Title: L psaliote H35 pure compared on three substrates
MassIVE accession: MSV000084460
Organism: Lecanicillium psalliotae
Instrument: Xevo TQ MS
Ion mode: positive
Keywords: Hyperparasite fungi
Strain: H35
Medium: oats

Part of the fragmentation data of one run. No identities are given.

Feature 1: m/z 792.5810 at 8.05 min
<peaks>
[402.1117, 0.767];
[471.1657, 0.600];
[504.3484, 0.611];
[509.3267, 0.667];
[532.3533, 0.900];
[537.2981, 0.611];
[604.5479, 0.689];
[654.5189, 0.811];
[675.8837, 1.000];
[690.6708, 0.900]
</peaks>

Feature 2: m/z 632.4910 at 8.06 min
<peaks>
[69.0695, 0.050];
[279.2235, 0.054];
[337.2766, 0.168];
[353.2516, 0.053];
[353.2746, 0.050];
[354.2685, 0.078];
[599.5032, 0.047];
[615.4932, 0.121];
[617.5113, 0.045];
[632.4912, 1.000]
</peaks>

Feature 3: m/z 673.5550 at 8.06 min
<peaks>
[285.2279, 0.016];
[335.1488, 0.013];
[337.1646, 0.014];
[337.2923, 0.187];
[338.2977, 0.049];
[339.2975, 0.014];
[393.2586, 0.016];
[393.3115, 0.069];
[459.2700, 0.016];
[673.5587, 1.000]
</peaks>

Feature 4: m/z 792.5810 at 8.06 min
<peaks>
[130.1541, 0.587];
[248.1462, 0.526];
[294.2058, 0.609];
[311.0929, 0.429];
[419.3278, 0.579];
[446.1265, 0.421];
[460.3583, 0.857];
[632.3901, 0.602];
[754.3595, 1.000];
[790.5848, 0.504]
</peaks>

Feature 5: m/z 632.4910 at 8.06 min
<peaks>
[219.1811, 0.035];
[337.2659, 0.078];
[337.2798, 0.168];
[338.2748, 0.072];
[339.2896, 0.071];
[353.2672, 0.070];
[608.4244, 0.038];
[615.4946, 0.044];
[616.5052, 0.089];
[632.4959, 1.000]
</peaks>

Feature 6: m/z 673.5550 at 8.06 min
<peaks>
[182.1257, 0.018];
[278.1717, 0.009];
[336.2960, 0.019];
[337.2900, 0.075];
[338.2956, 0.029];
[339.2917, 0.009];
[393.3118, 0.009];
[393.3310, 0.031];
[394.2574, 0.008];
[673.5588, 1.000]
</peaks>

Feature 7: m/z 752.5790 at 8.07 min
<peaks>
[184.0710, 0.392];
[259.2466, 0.403];
[276.2623, 0.805];
[276.2806, 0.378];
[277.2751, 1.000];
[530.4941, 0.520];
[532.5039, 0.339];
[614.4108, 0.328];
[669.4661, 0.607];
[710.4739, 0.429]
</peaks>

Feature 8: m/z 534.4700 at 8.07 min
<peaks>
[258.2436, 0.180];
[259.2408, 0.294];
[262.2521, 0.437];
[262.2678, 0.078];
[272.2538, 0.082];
[276.2693, 1.000];
[277.2704, 0.203];
[294.2779, 0.155];
[354.2984, 0.081];
[516.4764, 0.351]
</peaks>

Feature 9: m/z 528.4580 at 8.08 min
<peaks>
[252.2328, 0.239];
[253.2345, 0.064];
[259.2413, 0.146];
[276.2686, 0.942];
[277.2710, 0.232];
[482.4719, 0.241];
[483.4729, 0.132];
[510.4662, 1.000];
[511.4724, 0.410];
[512.4658, 0.060]
</peaks>

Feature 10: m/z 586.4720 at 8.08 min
<peaks>
[147.1140, 0.010];
[283.2964, 0.006];
[306.2780, 0.010];
[322.2817, 0.007];
[546.5379, 0.019];
[549.5289, 0.006];
[567.5635, 0.030];
[568.5547, 0.010];
[582.4702, 0.007];
[586.4791, 1.000]
</peaks>

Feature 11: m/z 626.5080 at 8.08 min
<peaks>
[321.2415, 0.076];
[337.2786, 0.020];
[373.2317, 0.056];
[378.3295, 0.024];
[586.4780, 0.664];
[587.4832, 0.317];
[588.4847, 0.029];
[626.5103, 1.000]
</peaks>

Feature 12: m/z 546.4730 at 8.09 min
<peaks>
[252.2326, 0.727];
[259.2427, 0.241];
[276.2691, 1.000];
[277.2701, 0.214];
[348.2887, 0.359];
[482.4701, 0.223];
[498.4677, 0.217];
[510.4672, 0.420];
[528.4778, 0.728];
[529.4817, 0.339]
</peaks>

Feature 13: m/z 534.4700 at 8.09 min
<peaks>
[105.0678, 0.134];
[258.2371, 0.130];
[259.2444, 0.219];
[262.2522, 0.733];
[276.2708, 1.000];
[277.2853, 0.159];
[280.2647, 0.420];
[354.2940, 0.120];
[453.8011, 0.118];
[516.4732, 0.281]
</peaks>

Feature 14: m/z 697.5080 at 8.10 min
<peaks>
[237.0778, 0.040];
[637.4799, 1.000];
[638.4829, 0.413];
[639.4854, 0.101]
</peaks>

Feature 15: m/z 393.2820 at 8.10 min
<peaks>
[155.0849, 0.249];
[181.0975, 0.182];
[249.1673, 0.175];
[251.1786, 1.000];
[252.1806, 0.284];
[268.1821, 0.144];
[291.2081, 0.164];
[309.2233, 0.168];
[375.3028, 0.478];
[376.3148, 0.170]
</peaks>

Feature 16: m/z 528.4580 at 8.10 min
<peaks>
[252.2296, 0.289];
[253.2355, 0.096];
[259.2434, 0.167];
[276.2677, 1.000];
[277.2723, 0.186];
[482.4734, 0.310];
[483.4703, 0.079];
[510.4660, 0.959];
[511.4680, 0.348];
[512.4664, 0.081]
</peaks>

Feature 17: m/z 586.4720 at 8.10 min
<peaks>
[179.1468, 0.008];
[277.2144, 0.013];
[308.2770, 0.008];
[567.5543, 0.033];
[586.4800, 1.000]
</peaks>

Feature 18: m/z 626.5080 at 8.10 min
<peaks>
[317.2090, 0.062];
[321.2371, 0.047];
[349.2375, 0.032];
[373.2346, 0.104];
[586.4789, 1.000];
[587.4790, 0.350];
[588.4887, 0.049];
[626.5113, 0.672]
</peaks>

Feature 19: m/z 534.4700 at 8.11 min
<peaks>
[133.0896, 0.159];
[250.2611, 0.154];
[262.2533, 1.000];
[262.2673, 0.192];
[263.2658, 0.149];
[276.2709, 0.242];
[280.2705, 0.281];
[410.3086, 0.144];
[516.4730, 0.165];
[518.4023, 0.174]
</peaks>

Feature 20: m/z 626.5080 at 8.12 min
<peaks>
[161.1244, 0.041];
[301.2098, 0.056];
[317.2064, 0.110];
[319.2249, 0.042];
[322.2213, 0.027];
[373.2420, 0.073];
[586.4791, 0.765];
[587.4814, 0.328];
[588.4916, 0.057];
[626.5109, 1.000]
</peaks>

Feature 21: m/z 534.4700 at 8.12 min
<peaks>
[199.0267, 0.397];
[259.2379, 0.264];
[260.2491, 0.229];
[262.2470, 0.571];
[262.2602, 1.000];
[280.2668, 0.336];
[294.2708, 0.261];
[503.1165, 0.282];
[518.4956, 0.320];
[534.4758, 0.307]
</peaks>

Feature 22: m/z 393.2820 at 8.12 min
<peaks>
[155.0867, 0.240];
[181.1031, 0.168];
[223.1479, 0.197];
[249.1662, 0.257];
[251.1790, 1.000];
[252.1825, 0.256];
[291.2058, 0.301];
[309.2206, 0.254];
[375.3041, 0.392];
[376.3088, 0.151]
</peaks>

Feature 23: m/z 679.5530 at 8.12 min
<peaks>
[245.2271, 0.130];
[263.2377, 0.142];
[337.2753, 0.716];
[338.2766, 0.216];
[339.2902, 1.000];
[340.2907, 0.222];
[397.2889, 0.131];
[601.5170, 0.379];
[619.5278, 0.156];
[679.5447, 0.544]
</peaks>

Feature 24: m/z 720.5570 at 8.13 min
<peaks>
[381.2617, 0.033];
[437.2823, 0.021];
[659.5215, 0.091];
[660.5236, 0.034];
[720.5471, 1.000]
</peaks>

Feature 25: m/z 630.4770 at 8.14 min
<peaks>
[317.2052, 0.110];
[318.2080, 0.040];
[337.2946, 0.022];
[351.2508, 0.015];
[373.2335, 0.044];
[375.2493, 0.019];
[588.4820, 0.017];
[590.5711, 0.020];
[592.5527, 0.017];
[630.4789, 1.000]
</peaks>

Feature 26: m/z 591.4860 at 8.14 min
<peaks>
[95.0846, 0.034];
[149.1294, 0.042];
[243.2084, 0.041];
[261.2209, 0.053];
[279.2276, 0.077];
[313.2761, 0.089];
[335.2552, 0.067];
[552.2911, 0.064];
[573.4901, 0.032];
[591.4947, 1.000]
</peaks>

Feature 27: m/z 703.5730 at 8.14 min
<peaks>
[237.0823, 0.059];
[238.0762, 0.030];
[239.0744, 0.058];
[365.2896, 0.024];
[551.3322, 0.046];
[607.3738, 0.057];
[607.3979, 0.047];
[643.5452, 0.056];
[664.4039, 0.035];
[703.5645, 1.000]
</peaks>

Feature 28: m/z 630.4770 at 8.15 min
<peaks>
[257.2439, 0.021];
[261.2176, 0.020];
[317.1996, 0.024];
[317.2135, 0.063];
[337.2938, 0.031];
[349.2348, 0.026];
[373.2288, 0.047];
[375.2453, 0.050];
[611.4931, 0.020];
[630.4783, 1.000]
</peaks>

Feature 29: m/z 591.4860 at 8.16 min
<peaks>
[243.2043, 0.412];
[262.2259, 0.485];
[279.2329, 1.000];
[313.2660, 0.751];
[313.2795, 0.551];
[314.2784, 0.410];
[315.2346, 0.342];
[335.2567, 0.525];
[499.4544, 0.358];
[573.4926, 0.829]
</peaks>

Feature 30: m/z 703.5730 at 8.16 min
<peaks>
[237.0791, 0.242];
[238.0766, 0.116];
[239.0696, 0.142];
[270.0668, 0.088];
[365.2847, 0.135];
[495.2643, 0.102];
[551.3326, 0.116];
[643.5488, 0.066];
[664.3777, 0.069];
[703.5735, 1.000]
</peaks>

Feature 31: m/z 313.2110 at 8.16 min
<peaks>
[97.0647, 0.732];
[97.0722, 0.287];
[109.0694, 0.252];
[189.1611, 1.000];
[255.2103, 0.436];
[271.1961, 0.331];
[272.1536, 0.252];
[273.2126, 0.401];
[295.2403, 0.459];
[296.2401, 0.299]
</peaks>

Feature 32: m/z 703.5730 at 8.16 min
<peaks>
[237.0793, 1.000];
[238.0785, 0.691];
[239.0791, 0.800];
[270.0724, 0.271];
[272.0560, 0.256];
[365.2819, 0.435];
[551.3204, 0.381];
[607.3866, 0.557];
[608.4078, 0.237];
[664.3868, 0.272]
</peaks>

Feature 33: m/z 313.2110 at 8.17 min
<peaks>
[110.0692, 0.709];
[148.0868, 0.681];
[156.1000, 0.673];
[198.1417, 0.726];
[207.0298, 0.727];
[215.8689, 0.763];
[217.1568, 0.982];
[273.2120, 0.946];
[284.0384, 1.000];
[295.2316, 0.987]
</peaks>

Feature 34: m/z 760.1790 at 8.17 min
<peaks>
[184.0740, 0.833];
[207.0335, 0.161];
[223.0637, 0.171];
[266.9996, 0.177];
[281.0511, 0.425];
[341.0187, 0.292];
[355.0688, 1.000];
[356.0687, 0.239];
[429.0931, 0.188];
[672.5200, 0.168]
</peaks>

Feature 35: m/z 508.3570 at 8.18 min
<peaks>
[274.1437, 0.064];
[383.2496, 0.038];
[384.2576, 0.062];
[385.2575, 0.034];
[424.2822, 0.040];
[438.3012, 0.111];
[476.3503, 0.162];
[477.3606, 1.000];
[478.3638, 0.328];
[479.3726, 0.034]
</peaks>

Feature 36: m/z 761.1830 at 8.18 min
<peaks>
[184.0725, 0.829];
[207.0321, 0.141];
[223.0621, 0.218];
[266.9973, 0.182];
[281.0513, 0.408];
[341.0202, 0.264];
[355.0690, 1.000];
[356.0719, 0.421];
[357.0710, 0.183];
[429.0898, 0.258]
</peaks>

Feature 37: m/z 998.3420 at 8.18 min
<peaks>
[266.9973, 0.223];
[281.0499, 0.335];
[341.0184, 0.577];
[342.0165, 0.133];
[355.0696, 1.000];
[356.0698, 0.289];
[357.0656, 0.129];
[371.0993, 0.105];
[429.0855, 0.326];
[430.0919, 0.120]
</peaks>

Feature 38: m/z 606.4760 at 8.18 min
<peaks>
[221.0825, 0.015];
[266.9975, 0.009];
[281.0522, 0.010];
[313.2787, 0.016];
[355.0659, 0.042];
[355.0889, 0.008];
[400.9881, 0.011];
[495.2657, 0.012];
[551.3282, 0.015];
[606.4848, 1.000]
</peaks>

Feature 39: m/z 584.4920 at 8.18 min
<peaks>
[95.0839, 0.066];
[264.2671, 0.062];
[304.2638, 0.192];
[305.2651, 0.076];
[306.2785, 1.000];
[307.2820, 0.261];
[322.2717, 0.118];
[324.2888, 0.416];
[325.2885, 0.101];
[566.4942, 0.085]
</peaks>

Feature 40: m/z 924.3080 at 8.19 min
<peaks>
[266.9988, 0.235];
[281.0493, 0.300];
[282.0512, 0.118];
[341.0179, 0.520];
[342.0174, 0.145];
[355.0685, 1.000];
[356.0708, 0.327];
[357.0660, 0.109];
[429.0865, 0.386];
[430.0871, 0.123]
</peaks>

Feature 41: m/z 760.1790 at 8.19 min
<peaks>
[184.0734, 1.000];
[223.0613, 0.196];
[266.9990, 0.207];
[281.0514, 0.281];
[341.0192, 0.211];
[355.0680, 0.883];
[356.0718, 0.303];
[371.1010, 0.167];
[429.0865, 0.178];
[672.5269, 0.140]
</peaks>

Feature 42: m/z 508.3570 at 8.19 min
<peaks>
[260.1221, 0.039];
[274.1439, 0.076];
[288.1527, 0.036];
[288.1649, 0.049];
[384.2433, 0.050];
[424.2840, 0.045];
[438.3024, 0.148];
[476.3501, 0.127];
[477.3597, 1.000];
[478.3633, 0.377]
</peaks>

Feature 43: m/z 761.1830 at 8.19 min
<peaks>
[86.0953, 0.103];
[184.0730, 1.000];
[207.0301, 0.093];
[223.0647, 0.165];
[281.0499, 0.461];
[282.0496, 0.101];
[341.0168, 0.300];
[355.0701, 0.712];
[356.0693, 0.207];
[357.0607, 0.129]
</peaks>

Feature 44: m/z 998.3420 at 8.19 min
<peaks>
[266.9985, 0.182];
[281.0516, 0.378];
[341.0180, 0.459];
[342.0189, 0.117];
[343.0149, 0.073];
[355.0691, 1.000];
[356.0695, 0.251];
[357.0673, 0.075];
[429.0867, 0.306];
[430.0983, 0.077]
</peaks>

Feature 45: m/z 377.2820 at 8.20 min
<peaks>
[159.1175, 0.173];
[183.1170, 0.246];
[197.1320, 0.242];
[209.1339, 0.157];
[251.1808, 1.000];
[252.1847, 0.411];
[253.1908, 0.466];
[283.2395, 0.180];
[293.2262, 0.439];
[294.2212, 0.213]
</peaks>

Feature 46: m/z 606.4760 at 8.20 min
<peaks>
[147.0715, 0.196];
[221.0827, 0.399];
[267.0011, 0.158];
[281.0579, 0.292];
[328.2545, 0.176];
[355.0665, 1.000];
[400.9911, 0.298];
[489.0553, 0.184];
[495.2713, 0.321];
[566.4623, 0.210]
</peaks>

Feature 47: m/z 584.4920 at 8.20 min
<peaks>
[304.2618, 0.445];
[305.2694, 0.104];
[306.2779, 1.000];
[307.2827, 0.304];
[322.2723, 0.131];
[324.2915, 0.362];
[325.2935, 0.075];
[326.3001, 0.052];
[566.4908, 0.052];
[566.5475, 0.126]
</peaks>

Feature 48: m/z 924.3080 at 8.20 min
<peaks>
[207.0308, 0.091];
[266.9971, 0.164];
[281.0505, 0.307];
[282.0492, 0.122];
[341.0175, 0.539];
[342.0170, 0.151];
[355.0677, 1.000];
[356.0699, 0.361];
[429.0919, 0.271];
[430.0879, 0.086]
</peaks>

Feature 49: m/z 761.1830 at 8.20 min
<peaks>
[184.0726, 1.000];
[207.0336, 0.097];
[223.0610, 0.162];
[266.9972, 0.099];
[281.0537, 0.217];
[341.0119, 0.126];
[355.0701, 0.610];
[356.0702, 0.309];
[357.0687, 0.156];
[429.0934, 0.120]
</peaks>

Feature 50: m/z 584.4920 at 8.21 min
<peaks>
[304.2552, 0.764];
[304.2728, 0.412];
[306.2719, 1.000];
[306.2869, 0.922];
[307.2797, 0.766];
[308.2911, 0.251];
[324.2864, 0.776];
[371.2328, 0.284];
[566.5491, 0.221];
[567.5599, 0.223]
</peaks>

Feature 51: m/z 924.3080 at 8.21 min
<peaks>
[266.9978, 0.284];
[281.0529, 0.361];
[341.0197, 0.513];
[342.0195, 0.133];
[355.0688, 1.000];
[356.0731, 0.266];
[357.0660, 0.112];
[371.1008, 0.134];
[429.0881, 0.301];
[430.0921, 0.113]
</peaks>

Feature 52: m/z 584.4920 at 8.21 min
<peaks>
[133.0835, 0.023];
[208.1645, 0.024];
[304.2629, 0.089];
[305.2663, 0.060];
[306.2773, 0.345];
[307.2754, 0.074];
[323.2727, 0.045];
[324.2942, 0.057];
[569.5104, 0.018];
[584.5004, 1.000]
</peaks>

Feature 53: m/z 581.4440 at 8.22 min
<peaks>
[289.2057, 0.258];
[301.2148, 0.851];
[304.2620, 0.746];
[306.2779, 1.000];
[308.2979, 0.283];
[324.2924, 0.277];
[371.2212, 0.274]
</peaks>

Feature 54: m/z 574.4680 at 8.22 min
<peaks>
[262.2527, 0.712];
[355.0625, 1.000];
[395.2230, 0.889]
</peaks>

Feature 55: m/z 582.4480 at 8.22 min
<peaks>
[301.2111, 1.000];
[303.2277, 0.511];
[304.2586, 0.836];
[306.2664, 0.292];
[306.2827, 0.531];
[324.2845, 0.288];
[324.2985, 0.414]
</peaks>

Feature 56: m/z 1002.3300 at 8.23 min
<peaks>
[267.0037, 0.278];
[281.0482, 0.325];
[282.0507, 0.311];
[341.0207, 0.419];
[343.0115, 0.457];
[355.0691, 0.804];
[356.0703, 1.000];
[357.0664, 0.804];
[358.0698, 0.395];
[431.0886, 0.268]
</peaks>

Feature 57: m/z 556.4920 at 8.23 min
<peaks>
[259.2302, 0.048];
[259.2435, 0.152];
[264.2681, 0.041];
[276.2675, 1.000];
[277.2700, 0.261];
[294.2818, 0.113];
[376.3129, 0.050];
[376.3304, 0.048];
[538.5023, 0.120];
[539.4871, 0.059]
</peaks>

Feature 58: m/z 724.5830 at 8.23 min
<peaks>
[259.2455, 0.142];
[262.2539, 0.227];
[276.2677, 1.000];
[277.2679, 0.244];
[286.2729, 0.171];
[544.5085, 0.673];
[545.5225, 0.178];
[546.5256, 0.297];
[685.4324, 0.409];
[686.4469, 0.224]
</peaks>

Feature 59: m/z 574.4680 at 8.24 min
<peaks>
[276.2660, 0.621];
[277.2674, 0.945];
[356.0695, 0.593];
[534.7250, 1.000];
[556.4727, 0.611];
[558.4666, 0.648]
</peaks>

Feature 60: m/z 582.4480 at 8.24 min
<peaks>
[301.2118, 0.038];
[303.2230, 0.023];
[582.4567, 1.000]
</peaks>

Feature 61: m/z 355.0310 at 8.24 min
<peaks>
[266.9987, 1.000];
[267.0099, 0.376];
[267.9991, 0.273];
[268.9886, 0.416];
[270.9767, 0.452];
[285.0184, 0.270];
[286.7256, 0.579];
[299.2603, 0.248];
[315.9199, 0.311];
[326.9730, 0.421]
</peaks>

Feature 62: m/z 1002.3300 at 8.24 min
<peaks>
[266.9973, 0.412];
[281.0482, 0.352];
[341.0171, 0.492];
[342.0139, 0.427];
[343.0186, 0.437];
[355.0689, 1.000];
[356.0644, 0.461];
[356.0871, 0.337];
[357.0690, 0.510];
[358.0641, 0.386]
</peaks>

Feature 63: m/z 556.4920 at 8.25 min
<peaks>
[263.2253, 0.061];
[276.2673, 1.000];
[277.2733, 0.236];
[279.2316, 0.048];
[294.2804, 0.131];
[358.3015, 0.033];
[376.3151, 0.035];
[431.3768, 0.031];
[538.4987, 0.059];
[541.4575, 0.043]
</peaks>

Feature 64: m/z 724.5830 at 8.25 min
<peaks>
[262.2549, 0.480];
[276.2672, 0.948];
[277.2732, 0.318];
[286.2758, 0.305];
[290.2813, 0.283];
[382.3298, 0.278];
[544.5090, 1.000];
[545.5143, 0.600];
[546.5259, 0.311];
[685.4341, 0.238]
</peaks>

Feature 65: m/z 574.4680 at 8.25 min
<peaks>
[147.1140, 0.527];
[187.1397, 0.288];
[211.0972, 0.226];
[221.0823, 0.363];
[237.1634, 0.297];
[261.2243, 0.429];
[276.2679, 1.000];
[313.2786, 0.305];
[355.0664, 0.230];
[555.5281, 0.619]
</peaks>

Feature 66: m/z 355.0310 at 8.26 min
<peaks>
[110.1082, 0.182];
[151.1115, 0.197];
[261.1509, 0.282];
[267.0045, 1.000];
[268.9830, 0.213];
[269.0061, 0.602];
[281.0491, 0.414];
[281.2416, 0.228];
[301.2014, 0.356];
[341.0290, 0.193]
</peaks>

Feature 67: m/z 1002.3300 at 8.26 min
<peaks>
[266.9968, 0.361];
[281.0524, 0.412];
[282.0561, 0.293];
[283.0509, 0.348];
[341.0176, 0.364];
[342.0182, 0.361];
[355.0674, 1.000];
[356.0696, 0.578];
[357.0678, 0.700];
[431.0806, 0.220]
</peaks>

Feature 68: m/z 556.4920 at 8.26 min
<peaks>
[105.0617, 0.071];
[147.1203, 0.061];
[259.2415, 0.135];
[260.2466, 0.069];
[276.2694, 1.000];
[277.2679, 0.302];
[294.2781, 0.165];
[403.3534, 0.058];
[538.4979, 0.135];
[541.4676, 0.081]
</peaks>

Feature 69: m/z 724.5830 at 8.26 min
<peaks>
[259.2360, 0.171];
[262.2521, 0.462];
[276.2674, 1.000];
[277.2736, 0.240];
[382.3198, 0.150];
[544.5065, 0.922];
[545.5096, 0.440];
[546.5261, 0.452];
[562.5187, 0.160];
[685.4427, 0.173]
</peaks>

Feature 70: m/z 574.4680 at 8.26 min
<peaks>
[184.1170, 1.000];
[254.2518, 0.455];
[274.2612, 0.536];
[281.0499, 0.636];
[282.2639, 0.917];
[282.2819, 0.657];
[448.2521, 0.583];
[448.2780, 0.445];
[490.0120, 0.473];
[555.5009, 0.445]
</peaks>

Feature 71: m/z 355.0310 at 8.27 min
<peaks>
[105.0680, 0.108];
[162.0725, 0.160];
[180.0820, 0.282];
[187.1529, 0.122];
[208.1217, 0.127];
[254.8629, 0.127];
[267.0016, 1.000];
[267.9987, 0.212];
[270.9799, 0.271];
[286.9893, 0.088]
</peaks>

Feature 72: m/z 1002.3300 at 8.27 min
<peaks>
[281.0516, 0.464];
[341.0193, 0.346];
[343.0186, 0.435];
[355.0721, 0.684];
[356.0643, 0.363];
[356.0764, 0.608];
[357.0630, 1.000];
[358.0688, 0.480];
[429.0879, 0.292];
[431.0944, 0.283]
</peaks>

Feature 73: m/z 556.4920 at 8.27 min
<peaks>
[79.0567, 0.071];
[119.0938, 0.077];
[276.2697, 1.000];
[277.2727, 0.265];
[279.0931, 0.112];
[294.2781, 0.130];
[389.3413, 0.094];
[403.3499, 0.089];
[475.3759, 0.075];
[489.3883, 0.074]
</peaks>

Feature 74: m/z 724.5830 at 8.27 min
<peaks>
[259.2414, 0.221];
[262.2527, 0.674];
[263.2589, 0.276];
[276.2680, 0.635];
[286.2715, 0.226];
[544.5065, 1.000];
[545.5140, 0.295];
[546.5142, 0.251];
[562.5182, 0.202];
[724.5823, 0.755]
</peaks>

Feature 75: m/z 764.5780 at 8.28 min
<peaks>
[177.0528, 0.432];
[209.0334, 0.549];
[268.9911, 0.434];
[281.0537, 0.497];
[283.0492, 0.404];
[355.0683, 0.963];
[356.0700, 0.452];
[357.0701, 1.000];
[358.0630, 0.571];
[359.0647, 0.491]
</peaks>

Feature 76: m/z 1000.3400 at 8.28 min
<peaks>
[266.9992, 0.287];
[281.0508, 0.398];
[341.0159, 0.474];
[342.0185, 0.339];
[343.0137, 0.211];
[355.0688, 1.000];
[356.0685, 0.517];
[357.0659, 0.391];
[429.0887, 0.279];
[431.0839, 0.248]
</peaks>

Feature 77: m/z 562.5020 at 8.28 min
<peaks>
[262.2591, 0.123];
[282.2815, 0.074];
[285.2423, 0.299];
[286.2564, 0.059];
[287.2538, 0.186];
[306.2781, 1.000];
[307.2805, 0.471];
[308.2744, 0.063];
[324.2911, 0.406];
[325.2925, 0.071]
</peaks>

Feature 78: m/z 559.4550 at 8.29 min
<peaks>
[149.1273, 0.049];
[262.2527, 0.109];
[264.2059, 0.047];
[276.2667, 0.074];
[305.2451, 0.060];
[306.2790, 1.000];
[324.2881, 0.403];
[403.3510, 0.061];
[541.4617, 0.052];
[544.5029, 0.046]
</peaks>

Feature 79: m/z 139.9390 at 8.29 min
<peaks>
[128.0626, 1.000]
</peaks>

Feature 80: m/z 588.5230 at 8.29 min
<peaks>
[306.2794, 0.761];
[307.2752, 0.173];
[307.2906, 0.072];
[308.2932, 1.000];
[309.2985, 0.295];
[324.2893, 0.214];
[325.2935, 0.150];
[326.3031, 0.435];
[327.3064, 0.064];
[588.5287, 0.306]
</peaks>

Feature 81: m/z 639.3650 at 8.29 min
<peaks>
[157.0991, 0.279];
[251.1857, 0.296];
[263.0496, 0.469];
[265.0648, 0.370];
[308.2928, 1.000];
[337.2841, 0.254];
[375.3067, 0.243];
[514.2271, 0.384];
[515.2350, 0.468];
[639.3666, 0.553]
</peaks>

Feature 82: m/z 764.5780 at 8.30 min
<peaks>
[268.9983, 0.201];
[281.0535, 0.336];
[283.0498, 0.339];
[342.0198, 0.295];
[355.0695, 0.439];
[356.0710, 0.612];
[357.0667, 1.000];
[358.0643, 0.320];
[359.0664, 0.297];
[374.1029, 0.212]
</peaks>

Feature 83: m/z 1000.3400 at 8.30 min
<peaks>
[266.9988, 0.253];
[281.0534, 0.406];
[282.0497, 0.236];
[341.0171, 0.494];
[342.0178, 0.293];
[355.0699, 1.000];
[356.0704, 0.593];
[357.0651, 0.412];
[429.0841, 0.193];
[430.0864, 0.230]
</peaks>

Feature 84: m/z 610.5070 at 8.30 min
<peaks>
[221.0837, 0.011];
[267.0026, 0.007];
[330.2840, 0.006];
[333.1429, 0.008];
[355.0703, 0.036];
[356.0712, 0.008];
[357.0715, 0.010];
[400.9725, 0.007];
[497.2837, 0.007];
[610.5151, 1.000]
</peaks>

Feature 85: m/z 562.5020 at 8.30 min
<peaks>
[245.2202, 0.047];
[262.2533, 0.103];
[263.2517, 0.057];
[285.2361, 0.101];
[287.2580, 0.043];
[306.2792, 1.000];
[307.2851, 0.238];
[324.2880, 0.455];
[325.2928, 0.051];
[544.5048, 0.042]
</peaks>

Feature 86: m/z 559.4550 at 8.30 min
<peaks>
[250.2546, 0.035];
[259.2503, 0.035];
[262.2570, 0.163];
[293.2424, 0.037];
[305.2616, 0.048];
[306.2780, 1.000];
[319.2613, 0.040];
[324.2891, 0.417];
[375.3285, 0.037];
[502.3223, 0.035]
</peaks>

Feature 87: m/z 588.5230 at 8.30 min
<peaks>
[306.2784, 1.000];
[307.2661, 0.034];
[307.2836, 0.219];
[308.2936, 0.970];
[309.2985, 0.203];
[324.2893, 0.328];
[326.3031, 0.429];
[327.3125, 0.108];
[588.5256, 0.217]
</peaks>

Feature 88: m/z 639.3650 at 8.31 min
<peaks>
[248.0918, 0.870];
[249.0800, 0.478];
[250.1784, 0.507];
[251.1763, 0.799];
[263.0496, 1.000];
[265.0675, 0.465];
[301.2378, 0.693];
[359.2663, 0.440];
[375.3036, 0.521];
[534.9760, 0.367]
</peaks>

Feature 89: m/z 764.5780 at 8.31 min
<peaks>
[267.9981, 0.327];
[281.0480, 0.359];
[282.0529, 0.234];
[283.0491, 0.438];
[342.0129, 0.220];
[344.0151, 0.220];
[355.0697, 0.603];
[356.0703, 0.391];
[357.0682, 1.000];
[358.0689, 0.619]
</peaks>

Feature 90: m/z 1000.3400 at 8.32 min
<peaks>
[266.9990, 0.208];
[281.0505, 0.357];
[341.0190, 0.519];
[342.0171, 0.278];
[343.0143, 0.185];
[355.0709, 1.000];
[356.0697, 0.671];
[357.0660, 0.366];
[429.0870, 0.275];
[430.0861, 0.267]
</peaks>

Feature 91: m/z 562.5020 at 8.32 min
<peaks>
[147.1153, 0.037];
[161.1324, 0.035];
[245.2299, 0.049];
[262.2537, 0.035];
[285.2378, 0.052];
[306.2791, 1.000];
[307.2810, 0.242];
[308.2801, 0.040];
[324.2900, 0.390];
[325.2922, 0.083]
</peaks>

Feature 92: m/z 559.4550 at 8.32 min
<peaks>
[262.2501, 0.085];
[306.2786, 1.000];
[324.2918, 0.303]
</peaks>

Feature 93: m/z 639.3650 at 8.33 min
<peaks>
[199.1466, 0.809];
[209.1338, 0.797];
[248.0905, 1.000];
[251.1790, 0.838];
[265.0823, 0.536];
[282.0518, 0.830];
[282.2945, 0.775];
[344.2524, 0.610];
[376.3146, 0.735];
[546.4810, 0.520]
</peaks>

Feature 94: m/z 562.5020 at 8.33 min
<peaks>
[245.2254, 0.065];
[263.2442, 0.033];
[285.2331, 0.076];
[306.2791, 1.000];
[307.2836, 0.269];
[324.2885, 0.264];
[325.2914, 0.105]
</peaks>

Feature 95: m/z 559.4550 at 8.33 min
<peaks>
[262.2580, 0.068];
[306.2783, 1.000];
[324.2913, 0.289]
</peaks>

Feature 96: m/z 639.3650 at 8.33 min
<peaks>
[145.1004, 0.358];
[150.9828, 0.407];
[170.9929, 0.300];
[237.0818, 0.303];
[251.1799, 0.603];
[300.2625, 0.324];
[301.2336, 1.000];
[416.0339, 0.367];
[500.3895, 0.352];
[579.4315, 0.352]
</peaks>

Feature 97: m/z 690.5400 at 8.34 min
<peaks>
[351.2498, 0.096];
[352.2546, 0.016];
[407.2739, 0.068];
[407.2931, 0.017];
[408.2799, 0.016];
[690.5352, 1.000]
</peaks>

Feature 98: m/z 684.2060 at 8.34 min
<peaks>
[207.0330, 0.141];
[221.0904, 0.164];
[281.0511, 0.188];
[341.0191, 1.000];
[342.0128, 0.235];
[355.0708, 0.346];
[356.0710, 0.135];
[429.0907, 0.561];
[430.0864, 0.242];
[431.0905, 0.172]
</peaks>

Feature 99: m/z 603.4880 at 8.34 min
<peaks>
[321.2421, 1.000];
[322.2691, 0.536];
[325.2113, 0.160];
[551.3275, 0.100];
[562.4818, 0.130]
</peaks>

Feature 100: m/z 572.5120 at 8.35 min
<peaks>
[264.2663, 0.071];
[282.2803, 0.317];
[283.2813, 0.099];
[300.2921, 0.091];
[301.2888, 0.035];
[536.5020, 0.205];
[537.5046, 0.077];
[554.5167, 1.000];
[555.5197, 0.320];
[556.5149, 0.103]
</peaks>
